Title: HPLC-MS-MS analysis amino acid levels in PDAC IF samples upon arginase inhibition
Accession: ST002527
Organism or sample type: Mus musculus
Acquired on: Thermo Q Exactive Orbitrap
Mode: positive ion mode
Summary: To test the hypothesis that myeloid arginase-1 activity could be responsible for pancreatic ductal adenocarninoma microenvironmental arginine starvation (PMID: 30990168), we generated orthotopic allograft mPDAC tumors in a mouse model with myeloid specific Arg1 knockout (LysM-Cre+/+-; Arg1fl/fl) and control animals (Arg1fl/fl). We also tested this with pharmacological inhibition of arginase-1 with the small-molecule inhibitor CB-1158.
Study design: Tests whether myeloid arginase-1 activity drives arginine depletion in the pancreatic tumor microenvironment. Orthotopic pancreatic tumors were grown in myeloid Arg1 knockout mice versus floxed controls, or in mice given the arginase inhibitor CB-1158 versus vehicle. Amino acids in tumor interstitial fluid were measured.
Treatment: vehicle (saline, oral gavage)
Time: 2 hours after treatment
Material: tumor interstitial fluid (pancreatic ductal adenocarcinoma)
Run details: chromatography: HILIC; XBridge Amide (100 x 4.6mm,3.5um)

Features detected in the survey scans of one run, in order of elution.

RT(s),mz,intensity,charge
490,415.047,5.6e4,-
490,244.202,4.9e4,-
490,166.107,4.9e4,-
490,208.088,4.8e4,-
490,154.215,4.3e4,-
490,104.085,3.6e4,-
491,186.106,4.4e5,-
491,104.096,2.3e5,-
491,263.073,2.3e5,-
491,224.125,1.9e5,-
491,215.139,1.6e5,-
491,262.081,1.4e5,-
491,127.032,1.1e5,-
491,288.148,8.6e4,-
491,231.093,8.5e4,-
491,207.099,5.8e4,-
491,358.269,5.3e4,-
491,448.105,4.7e4,-
491,170.117,3.2e4,-
492,219.026,7.1e5,1
492,259.092,2.3e5,-
492,246.107,1.5e5,-
492,339.059,1.3e5,-
492,244.079,1.2e5,-
492,143.118,1.2e5,-
492,110.060,8.8e4,-
492,383.115,7.1e4,-
492,407.074,5.6e4,-
492,316.175,4.9e4,-
492,206.048,4.6e4,-
494,189.123,8.2e5,1
494,198.097,5.5e5,1
494,211.105,4.1e5,-
494,279.038,3.3e5,1
494,252.144,1.9e5,-
494,320.065,1.4e5,-
494,293.063,1.3e5,-
494,60.056,1.0e5,-
494,277.089,9.9e4,-
494,264.950,8.5e4,-
494,163.053,7.3e4,-
494,220.557,6.4e4,-
494,150.077,5.8e4,-
494,210.132,5.6e4,-
494,228.973,5.3e4,-
494,107.074,5.3e4,-
494,359.123,5.2e4,-
494,127.039,4.9e4,-
494,167.060,4.7e4,-
494,248.976,4.7e4,-
494,174.087,4.5e4,-
494,245.106,4.2e4,-
494,290.033,4.1e4,-
494,219.133,4.1e4,-
494,190.107,4.0e4,-
494,200.043,3.5e4,-
494,212.139,3.5e4,-
495,104.110,5.1e5,-
495,227.079,5.0e5,1
495,263.061,1.1e5,-
495,112.112,9.4e4,-
495,178.040,6.5e4,-
495,286.931,5.5e4,-
495,459.101,5.1e4,-
495,181.090,5.1e4,-
495,171.112,4.0e4,-
495,168.123,3.2e4,-
497,203.139,3.3e5,1
497,106.086,2.2e5,-
497,80.948,2.0e5,-
497,98.919,1.1e5,-
497,89.107,9.1e4,-
497,247.139,7.6e4,-
497,147.162,6.3e4,-
497,146.171,4.3e4,-
497,262.128,3.8e4,-
497,151.086,3.5e4,-
498,129.138,6.3e5,1
498,131.118,5.8e5,-
498,120.102,4.9e5,-
498,96.922,3.6e5,-
498,158.165,3.3e5,1
498,143.081,1.8e5,-
498,262.201,1.4e5,-
498,198.052,1.3e5,-
498,190.118,1.1e5,-
498,375.097,7.8e4,-
498,145.049,6.8e4,-
498,431.140,4.9e4,-
498,304.175,4.5e4,-
498,189.087,4.3e4,-
498,225.034,4.2e4,-
498,212.122,4.2e4,-
498,469.095,4.2e4,-
498,186.058,4.2e4,-
498,300.201,3.3e4,-
498,170.854,3.3e4,-
498,74.078,3.3e4,-
500,180.086,7.4e5,-
500,101.071,7.3e5,-
500,194.117,5.0e5,-
500,213.063,3.8e5,-
500,112.896,3.6e5,-
500,161.092,2.8e5,-
500,247.128,2.2e5,-
500,197.089,1.9e5,-
500,245.233,1.8e5,-
500,102.091,1.8e5,-
500,134.117,1.4e5,-
500,174.033,1.4e5,-
500,104.119,1.4e5,-
500,346.331,1.2e5,-
500,311.123,1.2e5,-
500,227.139,9.9e4,-
500,217.118,8.6e4,-
500,106.046,8.0e4,-
500,288.074,6.6e4,-
500,261.130,6.3e4,-
500,301.029,5.8e4,-
500,113.071,4.7e4,-
500,117.102,4.2e4,-
500,125.107,4.2e4,-
500,286.248,3.8e4,-
500,304.061,3.8e4,-
500,60.064,3.7e4,-
500,229.141,3.5e4,-
501,222.004,3.4e5,-
501,245.186,3.3e5,-
501,215.223,2.1e5,-
501,246.206,1.5e5,1
501,237.979,1.4e5,-
501,138.938,1.3e5,-
501,188.175,1.3e5,-
501,94.930,1.2e5,-
501,348.068,1.2e5,-
501,191.139,1.1e5,-
501,114.893,1.1e5,-
501,158.117,1.1e5,-
501,147.078,9.2e4,-
501,196.952,8.8e4,-
501,278.955,7.9e4,-
501,160.901,7.9e4,-
501,170.129,7.0e4,-
501,180.978,7.0e4,-
501,270.982,6.4e4,-
501,252.972,6.0e4,-
501,370.050,5.4e4,-
501,149.071,4.5e4,-
501,83.063,4.3e4,-
501,406.181,4.3e4,-
501,129.068,3.4e4,-
501,106.050,3.3e4,-
501,139.086,3.2e4,-
503,310.112,5.1e5,1
503,257.003,2.5e5,-
503,146.019,1.8e5,-
503,267.134,1.7e5,-
503,218.943,1.7e5,-
503,202.969,1.6e5,-
503,186.995,1.3e5,-
503,78.956,1.2e5,-
503,153.991,1.2e5,-
503,244.094,1.1e5,-
503,332.094,1.1e5,-
503,150.977,9.5e4,-
503,128.107,6.7e4,-
503,274.092,6.1e4,-
503,89.071,4.9e4,-
503,228.232,4.7e4,-
504,178.971,3.2e5,-
504,235.238,2.7e5,-
504,220.165,2.0e5,-
504,241.029,1.4e5,-
504,272.977,1.3e5,-
504,194.945,1.3e5,-
504,259.058,9.1e4,-
504,240.065,7.5e4,-
504,125.021,6.8e4,-
504,144.927,6.3e4,-
504,85.028,4.2e4,-
505,162.187,5.2e5,-
505,162.035,5.0e5,-
505,162.997,2.0e5,-
505,132.131,1.9e5,-
505,169.965,1.5e5,-
505,235.993,1.1e5,-
505,251.967,6.0e4,-
507,367.149,4.7e5,1
507,149.993,4.3e5,-
507,75.057,1.9e5,-
507,92.016,1.8e5,-
507,185.021,9.1e4,-
508,143.048,7.6e5,-
508,249.155,6.4e5,-
508,265.212,4.7e5,-
508,207.988,1.7e5,-
508,102.091,1.5e5,-
508,161.153,1.4e5,-
508,138.026,1.3e5,-
508,154.000,1.2e5,-
